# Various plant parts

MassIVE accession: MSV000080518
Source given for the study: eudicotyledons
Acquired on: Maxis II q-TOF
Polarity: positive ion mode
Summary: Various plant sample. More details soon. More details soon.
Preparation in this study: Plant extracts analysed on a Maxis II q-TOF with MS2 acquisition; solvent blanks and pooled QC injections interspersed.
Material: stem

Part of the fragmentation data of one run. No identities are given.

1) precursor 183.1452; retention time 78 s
mass = [183.1486,157.1397,156.1375,137.1313,85.0652,72.0827]
h = [3943,897,10000,346,442,4688]

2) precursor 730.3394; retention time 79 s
mass = [673.3015,672.2972,630.2830,612.2953,571.2682,570.2752,313.1770,295.1695,277.1557,251.1451,239.1422,213.1284,181.0942,124.0375]
h = [3700,10000,933,803,727,963,774,1938,1146,780,709,609,679,1258]

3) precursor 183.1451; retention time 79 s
mass = [183.1484,157.1411,156.1380,137.1319,72.0820]
h = [3799,837,10000,422,3870]

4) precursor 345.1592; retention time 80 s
mass = [313.1750,295.1677,287.1160,267.1703,241.1185,240.2277,239.1371,239.1059,225.1621,225.1277,197.1304,171.1184,124.0382,89.0610]
h = [1573,4463,958,1427,948,1510,1031,1083,844,974,1229,880,10000,870]

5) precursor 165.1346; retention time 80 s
mass = [165.1319,139.1334,138.1274,131.0711,124.0826,121.1009,110.0995,84.0790,83.0750,82.0691]
h = [822,1333,10000,315,780,599,744,434,1637,2231]

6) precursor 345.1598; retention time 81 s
mass = [327.1920,313.1786,296.1880,295.1678,267.1712,253.1633,253.1173,249.1613,209.1263,169.0961,124.0371,107.0863,106.0291,105.0711]
h = [1354,4224,1105,4983,1183,1375,1326,1134,1099,1169,10000,1155,4216,1326]

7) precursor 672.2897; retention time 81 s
mass = [630.2883,612.2788,570.2682,552.2570,510.2468,496.2312,492.2354,436.2101,313.1778,295.1678,277.1566,267.1726,124.0390,106.0286]
h = [2161,3318,4514,1742,1906,4341,1907,2981,4304,7202,1790,2896,10000,2344]

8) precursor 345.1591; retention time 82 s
mass = [313.1788,295.1655,285.1817,277.1598,267.1755,225.1262,209.1371,189.0892,173.1298,133.0874,124.0390,119.0864,109.0963,106.0300]
h = [1702,3845,1512,1431,1410,1627,1356,2020,1932,1675,10000,1383,1166,4243]

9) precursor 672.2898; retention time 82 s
mass = [630.2887,612.2780,570.2675,552.2560,496.2305,492.2348,436.2091,418.1986,313.1776,295.1678,277.1560,267.1721,124.0391,106.0285]
h = [1993,3315,4314,1656,4397,1639,2893,1667,4170,7231,1860,2703,10000,1987]

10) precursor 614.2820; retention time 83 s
mass = [554.2765,438.2248,431.2418,420.2131,315.1918,297.1823,279.1698,269.1867,251.1765,241.1552,201.0915,173.0945,124.0390,106.0286]
h = [2384,3813,1459,3596,3235,9126,2690,4209,1714,1606,1646,2048,10000,1859]

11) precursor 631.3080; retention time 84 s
mass = [614.2939,555.2757,554.2731,494.2482,438.2250,431.2395,420.2149,315.1922,297.1823,279.1720,269.1879,173.0963,124.0388,106.0283]
h = [4141,2964,10000,1868,3594,2006,4104,2715,8813,3376,3213,1853,8755,2388]

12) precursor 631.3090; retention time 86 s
mass = [615.2992,614.2933,555.2767,554.2734,494.2533,438.2263,431.2402,420.2130,315.1926,298.1872,297.1838,279.1725,269.1871,124.0390]
h = [2357,5869,3584,10000,2206,4102,2593,3513,2795,2500,9785,3376,3457,9756]

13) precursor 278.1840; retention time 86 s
mass = [234.1324,233.1322,218.1037,205.0962,192.0907,191.0839,179.0828,166.0858,155.0885,117.0707,105.0696,91.0746,91.0553]
h = [1864,10000,745,1009,308,1290,809,306,1147,2376,2421,325,1877]

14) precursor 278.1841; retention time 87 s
mass = [234.1327,233.1705,233.1315,222.1530,218.1112,205.0994,191.0856,179.0824,166.0809,155.0866,149.0200,117.0686,105.0694,91.0548]
h = [1671,748,10000,442,738,698,2440,421,656,1475,575,2340,3088,3083]

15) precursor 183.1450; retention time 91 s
mass = [183.1487,157.1378,156.1374,72.0826]
h = [4180,458,10000,3672]

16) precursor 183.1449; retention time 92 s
mass = [183.1482,157.1426,156.1377,137.1296,85.0654,72.0828]
h = [5293,549,10000,307,321,4285]

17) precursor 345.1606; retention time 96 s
mass = [313.1793,296.1683,295.1661,277.1542,267.1682,239.1434,229.1008,213.1227,197.1305,173.1335,161.0902,125.0367,124.0389,106.0291]
h = [1338,1558,3870,957,2664,1635,785,1219,981,1742,773,1005,10000,2896]

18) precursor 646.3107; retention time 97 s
mass = [570.2720,569.2700,447.2370,435.2195,429.2226,387.2190,369.2044,313.1800,295.1682,285.1845,267.1725,217.0836,165.0913,105.0352]
h = [2111,6089,4736,1948,3254,3267,2610,10000,9331,2822,2637,3159,1871,3618]

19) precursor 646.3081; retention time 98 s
mass = [569.2693,447.2358,435.2192,387.2130,369.2002,331.1894,313.1785,295.1678,285.1844,267.1750,217.0851,189.0923,173.1299,105.0331]
h = [5024,5356,2102,2239,2450,2340,10000,8623,2881,2258,2668,1897,2072,3767]

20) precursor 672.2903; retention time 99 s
mass = [630.2897,612.2802,570.2690,510.2473,496.2327,478.2211,436.2103,418.1993,313.1787,295.1685,277.1573,267.1733,124.0394,106.0288]
h = [1967,3250,4370,1969,4619,1711,2837,1744,4067,7251,1807,2664,10000,2119]

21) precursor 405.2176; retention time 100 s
mass = [331.1915,313.1779,303.1953,295.1609,286.1811,285.1825,271.1705,267.1741,253.1618,243.1709,225.1614,215.1394,135.0773,119.0858]
h = [2100,4165,1179,1223,1725,10000,1343,4314,1387,2883,1266,1560,1260,2908]

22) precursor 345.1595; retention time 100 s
mass = [313.1751,295.1661,285.1781,284.2943,277.1626,271.1764,267.1707,239.1443,211.1064,185.1299,179.1047,159.1168,124.0395,106.0289]
h = [2405,3357,846,862,898,1020,3135,1273,1078,1808,851,883,10000,4075]

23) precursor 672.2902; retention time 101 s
mass = [630.2907,612.2782,570.2687,510.2469,496.2323,492.2373,436.2106,418.2000,313.1781,295.1685,277.1569,267.1734,124.0395,106.0286]
h = [1993,3066,4443,1759,4365,1682,2900,1760,4082,6934,1829,2703,10000,1848]

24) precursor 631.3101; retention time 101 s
mass = [615.2958,614.2923,555.2744,554.2720,494.2521,438.2246,431.2388,420.2149,315.1934,297.1833,279.1732,269.1873,124.0381,106.0286]
h = [1980,6128,3638,10000,1957,3579,1970,3972,2537,8770,3274,2781,8047,1771]

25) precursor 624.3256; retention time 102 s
mass = [547.2885,447.2348,413.2318,387.2122,331.1897,314.1831,313.1779,296.1728,295.1670,285.1833,267.1722,217.0845,189.0921,109.1016]
h = [2303,1885,1074,2003,1440,2350,10000,1115,6958,1938,1956,1091,1097,1459]

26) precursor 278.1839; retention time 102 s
mass = [234.1351,233.1327,218.1024,192.0883,191.0849,179.0845,155.0822,129.0680,117.0916,117.0692,105.0695,92.0610,91.0539,84.0818]
h = [1250,10000,560,611,1889,341,1928,680,431,2548,2332,401,3044,396]

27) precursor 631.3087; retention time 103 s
mass = [615.2979,614.2955,555.2762,554.2724,438.2267,431.2421,420.2152,315.1927,297.1830,279.1729,269.1881,173.0954,124.0390,106.0285]
h = [2186,5928,3845,10000,4434,2078,3940,2732,8760,3027,2996,1823,7388,1713]

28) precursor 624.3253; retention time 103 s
mass = [547.2889,447.2358,387.2178,369.2046,331.1527,314.1836,313.1774,296.1711,295.1684,285.1841,277.1552,267.1719,239.1434,109.1001]
h = [2046,2003,2072,2478,1181,1879,10000,1411,6543,2039,1166,2866,1118,2402]

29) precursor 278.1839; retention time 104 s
mass = [234.1336,233.1306,218.1134,192.0856,191.0796,179.0836,155.0841,149.0206,129.0704,118.0736,117.0704,105.0698,92.0574,91.0541]
h = [977,10000,423,452,1369,474,799,341,399,474,4775,2973,391,2791]

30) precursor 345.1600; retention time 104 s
mass = [313.1758,296.1662,295.1679,267.1705,249.1639,239.1022,234.1449,211.1070,197.1321,159.1134,155.0884,124.0393,107.0329,106.0290]
h = [1844,792,3740,1554,1171,823,766,823,1387,995,801,10000,854,2681]

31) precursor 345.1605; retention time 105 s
mass = [313.1809,295.1681,285.1872,285.1781,277.1529,267.1679,213.1127,197.1289,183.1129,147.0823,124.0388,121.1039,109.1015,106.0303]
h = [1262,1923,1071,801,783,1086,866,718,740,887,10000,1201,653,1843]

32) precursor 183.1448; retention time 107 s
mass = [183.1484,157.1411,156.1374,85.0654,72.0821]
h = [4634,556,10000,464,3977]

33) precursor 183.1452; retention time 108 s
mass = [183.1488,157.1407,156.1373,72.0817]
h = [3711,535,10000,3389]

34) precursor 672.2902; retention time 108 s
mass = [630.2889,612.2787,570.2680,552.2574,510.2464,496.2314,492.2371,436.2098,313.1788,295.1685,277.1570,267.1733,124.0392,106.0288]
h = [2250,3357,4500,1719,2012,4675,1743,3125,4268,7427,1960,2913,10000,2161]

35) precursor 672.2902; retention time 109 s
mass = [630.2909,612.2773,570.2689,552.2573,510.2466,496.2317,436.2101,418.2014,313.1786,295.1683,277.1573,267.1727,124.0393,106.0287]
h = [2437,3941,4923,1905,1971,4808,3062,1833,4336,7464,1898,2693,10000,2082]

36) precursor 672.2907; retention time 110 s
mass = [630.2888,612.2797,570.2692,510.2469,496.2325,492.2358,436.2103,418.1996,313.1784,295.1681,277.1570,267.1733,124.0392,106.0289]
h = [1976,3254,4390,2025,4829,1753,3213,1893,4602,7549,1921,2957,10000,2227]

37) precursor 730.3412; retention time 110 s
mass = [686.3325,674.3027,673.2968,672.2979,630.2975,613.2847,612.2661,570.2783,552.2479,496.2234,313.1753,295.1636,124.0382,106.0280]
h = [471,1000,3647,10000,583,396,401,522,683,566,364,576,1375,368]

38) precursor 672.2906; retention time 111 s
mass = [630.2912,612.2797,571.2726,570.2683,552.2578,510.2477,496.2318,436.2109,418.2003,313.1788,295.1686,267.1726,124.0393,106.0289]
h = [2255,3698,1835,4918,1870,2085,4870,3198,1831,4164,7632,2553,10000,2108]

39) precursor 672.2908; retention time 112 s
mass = [630.2907,612.2784,571.2719,570.2690,552.2570,510.2466,496.2317,436.2101,313.1786,295.1682,277.1573,267.1728,124.0392,106.0285]
h = [2465,4119,1999,5536,2001,2284,5268,3148,4488,7796,2046,2955,10000,2269]

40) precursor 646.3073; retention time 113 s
mass = [570.2790,569.2767,447.2344,429.2258,387.2105,369.2043,314.1810,313.1777,295.1685,285.1821,267.1744,217.0847,109.1023,105.0330]
h = [1906,3577,3394,1589,1825,2004,1959,10000,6631,1991,2450,1842,1691,2737]

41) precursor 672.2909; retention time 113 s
mass = [630.2903,612.2793,570.2686,510.2480,496.2323,492.2375,478.2215,436.2106,313.1785,295.1682,277.1576,267.1726,124.0393,106.0290]
h = [1840,3147,4373,1768,4331,1672,1674,2913,4209,7095,1997,2607,10000,1968]

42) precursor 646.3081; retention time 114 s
mass = [569.2732,447.2368,435.2153,387.2112,369.2022,331.1894,314.1818,313.1782,296.1694,295.1677,285.1849,277.1556,267.1744,105.0334]
h = [4824,3171,1965,1848,2795,1644,2086,10000,1591,7012,2520,1584,2168,2827]

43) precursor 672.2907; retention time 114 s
mass = [630.2898,612.2789,570.2689,510.2466,496.2327,492.2370,436.2115,418.2002,313.1788,295.1682,277.1572,267.1740,124.0393,106.0285]
h = [1715,3071,4412,1923,4324,1714,3159,1649,4307,7236,1888,2727,10000,2091]

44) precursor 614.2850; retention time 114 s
mass = [614.2938,554.2748,438.2252,420.2167,315.1946,298.1860,297.1842,279.1737,269.1885,251.1785,173.0958,124.0388,109.1011,106.0282]
h = [2051,3784,3679,3445,2448,1755,7480,2649,3081,1479,1858,10000,1445,1597]

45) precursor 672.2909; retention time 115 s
mass = [630.2900,612.2793,570.2689,510.2471,496.2317,478.2208,436.2099,418.1996,313.1784,295.1678,277.1571,267.1727,124.0392,106.0284]
h = [1996,3120,4429,1946,4458,1676,3018,1823,4219,7451,1937,2727,10000,2111]

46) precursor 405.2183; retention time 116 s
mass = [331.1898,313.1788,303.1902,286.1880,285.1820,271.1655,267.1743,257.1483,253.1564,243.1723,215.1437,179.1058,161.0955,119.0876]
h = [1753,3120,1384,1442,10000,1794,4326,1919,2069,2451,1301,2223,1453,2170]

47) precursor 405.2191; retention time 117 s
mass = [331.1878,313.1795,295.1683,286.1874,285.1845,271.1665,267.1733,257.1179,253.1575,243.1717,225.1274,215.1441,161.0949,119.0844]
h = [2664,3618,830,1757,10000,2192,2642,1018,1288,1726,847,1155,936,1849]

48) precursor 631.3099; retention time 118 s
mass = [615.2964,614.2938,555.2772,554.2728,494.2535,438.2257,431.2407,420.2145,315.1930,298.1862,297.1833,279.1742,269.1886,124.0388]
h = [1976,5786,3398,10000,1716,4023,2032,3706,2410,1855,8374,2957,2983,6777]

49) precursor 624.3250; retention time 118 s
mass = [547.2908,447.2338,429.2253,387.2165,369.2054,314.1807,313.1785,296.1714,295.1674,285.1844,267.1711,217.0850,109.0999,83.0497]
h = [2690,2661,1589,1599,2874,2416,10000,1667,7236,1962,2783,1594,2349,2003]

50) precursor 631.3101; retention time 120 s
mass = [615.2972,614.2951,555.2752,554.2722,494.2534,438.2250,431.2401,420.2147,315.1937,298.1865,297.1828,279.1731,269.1888,124.0390]
h = [2222,5415,3564,10000,1610,3755,2037,3857,2532,1884,7354,2637,3215,7031]

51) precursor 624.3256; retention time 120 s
mass = [547.2918,447.2363,429.2238,413.2276,387.2159,369.2019,331.1857,314.1815,313.1784,296.1716,295.1682,285.1822,267.1718,109.0999]
h = [3323,3689,1774,1353,2310,2385,1250,1984,10000,1642,6304,2496,2474,2279]

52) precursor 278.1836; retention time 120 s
mass = [234.1386,233.1295,218.1098,191.0842,179.0836,155.0894,149.0241,141.0681,129.0650,117.0695,106.0709,105.0689,91.0537]
h = [1903,10000,553,2191,593,643,352,653,422,3501,486,2416,2652]

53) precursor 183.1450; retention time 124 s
mass = [183.1477,157.1390,156.1376,141.9527,85.0648,72.0820]
h = [5073,891,10000,375,403,5708]

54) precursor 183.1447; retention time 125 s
mass = [183.1481,157.1396,156.1380,85.0641,72.0832]
h = [4846,1162,10000,370,4194]

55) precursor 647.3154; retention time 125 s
mass = [628.3087,569.2825,568.2895,447.2339,438.2258,420.2169,315.1921,313.1789,297.1843,295.1684,269.1875,267.1735,124.0389,105.0332]
h = [3516,8403,7236,2771,4026,3655,2869,10000,8916,6582,3442,3357,7886,2913]

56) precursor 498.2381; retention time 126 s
mass = [498.2452,439.2304,438.2262,419.2446,411.2352,410.2330,316.1969,315.1947,299.1995,297.1837,287.2002,269.1895,191.1043,124.0393]
h = [8232,2783,10000,1635,1131,2825,826,4231,1753,2197,840,870,1094,9185]

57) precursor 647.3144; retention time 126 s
mass = [628.3116,569.2850,568.2899,447.2355,438.2297,420.2150,313.1782,298.1872,297.1830,295.1673,279.1709,269.1882,267.1728,124.0390]
h = [3738,8784,8267,3171,4141,3489,10000,3113,8745,6768,3369,3669,2720,7773]

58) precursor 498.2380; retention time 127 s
mass = [439.2303,438.2271,419.2441,411.2371,410.2307,316.1997,315.1957,299.1999,297.1831,287.2011,269.1846,191.1056,125.0423,124.0394]
h = [3032,10000,606,979,3286,912,4658,870,2201,1087,1102,1136,908,9883]

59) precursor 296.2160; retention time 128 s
mass = [296.2129,223.1350,219.1727,168.0722,167.0693,150.0632,149.0599,108.0572,107.0495]
h = [664,1127,431,988,10000,389,6528,371,5283]

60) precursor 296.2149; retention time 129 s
mass = [223.1318,168.0705,167.0692,150.0661,149.0594,107.0486]
h = [1733,795,10000,977,6030,4009]

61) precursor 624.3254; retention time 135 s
mass = [547.2905,413.2305,387.2155,369.2074,331.1915,331.1530,314.1814,313.1799,296.1720,295.1682,285.1839,267.1732,109.1012,83.0509]
h = [2113,1071,1799,2581,1360,1849,1530,10000,1514,6636,1242,2396,3872,1697]

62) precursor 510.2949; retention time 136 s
mass = [434.2608,433.2582,373.2341,359.2211,317.2103,300.2032,299.1990,282.1938,281.1893,271.2051,253.1941,225.1611,203.1052,175.1109]
h = [1008,3433,1072,554,2075,2300,10000,1047,4575,1766,1157,717,735,1020]

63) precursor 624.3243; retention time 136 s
mass = [547.2908,387.2165,369.2052,331.1852,331.1518,314.1808,313.1790,296.1722,295.1673,285.1833,267.1722,159.0804,109.1011,83.0493]
h = [2483,1727,3079,1169,1720,2081,10000,1378,6758,1516,2157,1209,3584,1412]

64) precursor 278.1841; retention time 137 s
mass = [234.1349,233.1315,221.1147,218.1135,205.1007,192.0819,191.0815,179.0838,155.0864,149.0243,118.0730,117.0706,105.0704,91.0561]
h = [1778,10000,401,630,1407,359,1804,618,1389,786,389,4131,2114,2327]

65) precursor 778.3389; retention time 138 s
mass = [762.3616,762.3481,761.3106,721.2893,720.2989,650.2930,618.2726,515.2533,502.2545,501.2438,295.1664,267.1744,187.1190,124.0400]
h = [1129,877,814,4226,10000,808,795,1546,1060,1060,2025,700,814,2826]

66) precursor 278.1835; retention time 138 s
mass = [234.1315,233.1296,218.1047,205.0993,204.0926,191.0856,179.0808,155.0872,149.0325,129.0718,117.0716,105.0693,91.0543,84.0813]
h = [1527,10000,564,938,794,1926,1055,868,519,529,4024,2796,2604,501]

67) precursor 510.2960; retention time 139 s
mass = [434.2619,433.2576,373.2352,355.2255,317.2102,300.2026,299.2000,282.1916,281.1887,271.2040,253.1936,243.1737,203.1053,175.1103]
h = [1075,3657,1038,475,2378,2235,10000,840,3933,1473,876,615,724,891]

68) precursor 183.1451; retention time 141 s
mass = [157.1405,156.1377,85.0654,72.0825]
h = [1155,10000,390,5967]

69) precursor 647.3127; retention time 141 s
mass = [628.3126,569.2839,568.2875,447.2359,438.2250,420.2145,369.2036,313.1778,297.1835,295.1669,279.1733,267.1732,124.0388,105.0334]
h = [2400,6616,6118,2305,3372,2922,2338,10000,6177,7075,2542,2500,6987,3643]

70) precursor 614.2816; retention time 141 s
mass = [572.2805,554.2731,480.2343,438.2234,420.2151,315.1960,298.1860,297.1822,279.1731,269.1875,173.0993,145.1017,124.0389,106.0295]
h = [1677,1653,1219,1857,3381,1592,1569,6812,2351,1863,1141,1135,10000,2101]

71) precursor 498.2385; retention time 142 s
mass = [439.2297,438.2258,419.2414,411.2342,410.2294,316.1948,315.1929,314.1354,297.1823,287.2022,269.1894,191.1044,125.0423,124.0390]
h = [2472,10000,454,1085,3254,699,3296,490,1648,653,627,1042,445,7764]

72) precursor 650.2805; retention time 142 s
mass = [573.3055,473.2505,315.1884,314.1784,313.1786,297.1731,296.1730,295.1664,267.1747,124.0404,109.1016,106.0314,105.0337,83.0504]
h = [3954,2776,3005,7551,10000,3441,6746,8034,3583,6873,6756,3551,3393,5751]

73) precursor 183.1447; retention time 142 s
mass = [183.1479,159.9715,157.1389,156.1384,72.0825]
h = [2484,450,1025,10000,2834]

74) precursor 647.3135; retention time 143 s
mass = [629.3109,628.3115,569.2879,568.2891,438.2244,420.2147,369.2040,315.1940,313.1779,297.1825,295.1676,279.1728,269.1877,124.0388]
h = [3167,2974,7642,8193,3818,4038,2646,2637,10000,8081,7661,2666,2920,7412]

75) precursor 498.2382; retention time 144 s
mass = [439.2289,438.2267,411.2357,410.2318,316.1959,315.1934,314.1351,313.1804,297.1834,287.2000,269.1887,191.1068,125.0434,124.0391]
h = [3091,10000,1061,3564,886,3650,520,378,1875,478,1245,991,713,8550]

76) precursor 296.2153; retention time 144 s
mass = [296.2191,223.1313,168.0726,167.0698,150.0621,149.0592,108.0527,107.0488]
h = [643,710,1011,10000,590,5576,433,3354]

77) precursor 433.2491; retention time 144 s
mass = [415.2100,317.2131,300.2039,299.1996,281.1905,281.1364,271.2036,255.1780,203.1085,193.1229,135.0822,133.0968,133.0882,119.0851]
h = [2316,2178,2130,10000,3740,1802,1798,1292,1340,1461,2485,1741,1255,4895]

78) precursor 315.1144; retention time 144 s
mass = [257.1983,256.1891,238.1800,211.1701,200.1275,183.1216,182.1154,164.1081,155.1069,150.0630,149.0592,137.0971,136.1101,105.0352]
h = [441,705,645,398,1641,321,4841,802,978,775,10000,332,747,1048]

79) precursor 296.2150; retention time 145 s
mass = [223.1333,168.0724,167.0702,150.0633,149.0587,107.0492]
h = [1100,1002,10000,575,5420,3364]

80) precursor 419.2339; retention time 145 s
mass = [419.2401,331.1906,313.1764,303.1951,295.1667,286.1865,285.1840,271.1668,267.1736,243.1734,215.1409,189.0895,161.0951,119.0856]
h = [1359,2703,3301,1042,1447,1914,10000,1443,3955,1506,1080,1399,1433,2169]

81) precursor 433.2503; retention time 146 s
mass = [415.2080,317.2090,313.1828,299.2013,282.1921,281.1869,281.1390,271.2040,253.1957,193.1219,175.1126,135.0800,133.0646,119.0852]
h = [2517,1818,1259,10000,2350,3513,1932,1968,1307,1224,1277,2289,2015,4895]

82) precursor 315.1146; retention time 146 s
mass = [298.2018,256.1884,238.1798,201.1299,200.1275,183.1191,182.1168,164.1044,155.1064,150.0613,149.0587,137.0947,136.1208,105.0320]
h = [707,1006,795,447,1876,912,6592,1114,1616,732,10000,573,1076,1282]

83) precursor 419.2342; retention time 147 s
mass = [419.2404,331.1881,313.1790,303.1945,295.1674,286.1861,285.1833,271.1675,267.1725,253.1550,243.1721,189.0906,161.0946,119.0849]
h = [1345,2954,4011,1213,1516,2244,10000,1370,4180,1044,1971,1103,1262,1796]

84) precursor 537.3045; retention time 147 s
mass = [535.2234,503.2739,463.2666,462.2551,461.2430,403.2411,401.2378,315.1922,313.1754,297.1831,295.1657,285.1853,241.1325,133.1027]
h = [2137,2715,2178,2891,2822,2111,3953,5283,3938,3872,2930,10000,2393,2460]

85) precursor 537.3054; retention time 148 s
mass = [503.2587,461.2484,401.2260,383.2273,329.1898,315.1967,314.1389,313.1745,297.1834,295.1685,287.1971,285.1854,189.0915,88.0757]
h = [4128,3909,4844,4165,3157,4827,3652,10000,5854,7085,2991,7119,3230,3542]

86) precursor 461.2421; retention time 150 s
mass = [401.2323,373.2268,314.1833,313.1764,296.1700,295.1683,286.1915,285.1836,267.1740,201.1255,189.0901,177.0935,161.0968,149.0957]
h = [4602,1726,1930,10000,1078,3577,974,4104,3496,2935,1687,971,1774,1365]

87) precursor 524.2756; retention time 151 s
mass = [447.2338,388.2168,387.2149,369.2063,359.2187,331.1848,314.1800,313.1785,299.1640,295.1684,285.1818,271.1707,267.1722,189.0919]
h = [1038,2371,10000,461,962,610,1456,4939,591,1146,1615,623,988,678]

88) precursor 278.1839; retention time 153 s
mass = [234.1333,233.1316,207.1104,193.0987,191.0849,179.0871,178.0887,155.0836,149.1376,149.0195,117.0694,105.0708,91.0547,84.0830]
h = [1620,10000,965,1002,1662,1358,693,1529,1173,944,5100,3353,3383,877]

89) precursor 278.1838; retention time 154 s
mass = [234.1301,233.1281,218.1138,204.0998,203.0830,191.0826,183.1118,156.0885,155.0836,149.0248,117.0708,115.0708,105.0709,91.0537]
h = [1056,10000,490,445,431,1101,346,449,935,921,4782,476,2493,4652]

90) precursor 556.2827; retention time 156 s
mass = [556.2881,538.2773,515.2836,514.2781,498.2419,496.2694,438.2255,422.2298,404.2180,317.2122,299.2012,281.1868,253.1919,124.0388]
h = [4866,1918,1434,4104,2216,1547,1458,1791,1210,1123,4084,3879,1740,10000]

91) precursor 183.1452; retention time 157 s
mass = [183.1478,157.1393,156.1362,141.9607,72.0828]
h = [4854,899,10000,540,4839]
